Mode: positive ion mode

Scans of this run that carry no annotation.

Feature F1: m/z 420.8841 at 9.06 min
S (above 50% of base peak): 216.923	226.962. M (10-50%): 220.938	226.944	239.952	284.958	288.923	293.152	316.872	324.976	347.999	355.008	359.939	361.311	366.298	368.875	369.949	406.291.

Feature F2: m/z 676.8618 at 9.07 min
S (above 50% of base peak): 226.951. M (10-50%): 198.958	200.947	200.959	284.957	288.922	404.909	406.958	408.920	408.950	414.865	439.206	472.900	495.328	501.791	540.876	663.453	676.860.

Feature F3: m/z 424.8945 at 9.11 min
S (above 50% of base peak): 245.117. M (10-50%): 203.072	220.935	239.150	288.921. W (below 10%): 195.119	218.925	221.076	226.958	236.928	239.176	245.143	246.121	262.956	288.947	291.118	331.918	365.153.

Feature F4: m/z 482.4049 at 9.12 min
S (above 50% of base peak): 226.952	283.174. M (10-50%): 200.954	225.055	278.891	278.906	295.095	312.939	331.925	345.075	349.173	362.913	376.876	387.982	480.247. W (below 10%): 406.958	438.117	443.907.

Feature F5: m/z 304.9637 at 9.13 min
S (above 50% of base peak): 245.116	246.117. M (10-50%): 198.960	205.102	205.928	244.948	245.133	247.116	255.102	264.938	265.090	268.180	273.966	275.979	285.303	286.302	289.250	290.172.

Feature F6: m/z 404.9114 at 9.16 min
S (above 50% of base peak): 200.951. M (10-50%): 195.123	197.914	204.973	205.956	209.145	224.099	225.062	225.085	238.896	267.957	272.140	286.919	320.000	363.853	366.043	371.166	379.025.

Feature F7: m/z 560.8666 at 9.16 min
S (above 50% of base peak): 226.949	288.924. M (10-50%): 220.933	225.051	232.909	356.907	362.952	424.885	481.904	493.795	515.102	558.778. W (below 10%): 288.973	298.024	315.193	318.977	428.376	513.570.

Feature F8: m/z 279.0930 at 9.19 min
S (above 50% of base peak): 279.093. M (10-50%): 201.045	202.997	219.059. W (below 10%): 197.129	202.049	202.064	204.006	204.023	205.012	218.024	220.061	221.113	229.152	234.956	236.042	238.066	277.201.

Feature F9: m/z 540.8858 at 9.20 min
S (above 50% of base peak): 200.953	226.951	336.926. M (10-50%): 225.052	226.970	270.980	311.036	327.202	328.204	336.946	404.912. W (below 10%): 248.878	288.923	306.998	378.919	388.008	407.023	472.893.

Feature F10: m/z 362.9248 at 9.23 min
S (above 50% of base peak): 225.056	226.951. M (10-50%): 225.051	225.060	226.889	241.884	247.950	308.909	323.097	327.049	344.901. W (below 10%): 199.135	199.987	211.921	217.022	226.977	312.262	345.698.

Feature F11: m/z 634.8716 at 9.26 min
S (above 50% of base peak): 226.951	362.927. M (10-50%): 220.938	225.051	294.941	430.916. W (below 10%): 198.956	200.949	216.922	225.916	242.933	260.921	294.876	306.868	311.036	363.933	397.869	617.431.

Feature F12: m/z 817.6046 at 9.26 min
S (above 50% of base peak): 226.950	817.611. M (10-50%): 271.094. W (below 10%): 197.080	198.962	200.950	216.921	288.927	368.887	420.888	430.926	460.928	488.895	602.773	614.933	624.856	802.568	814.661.
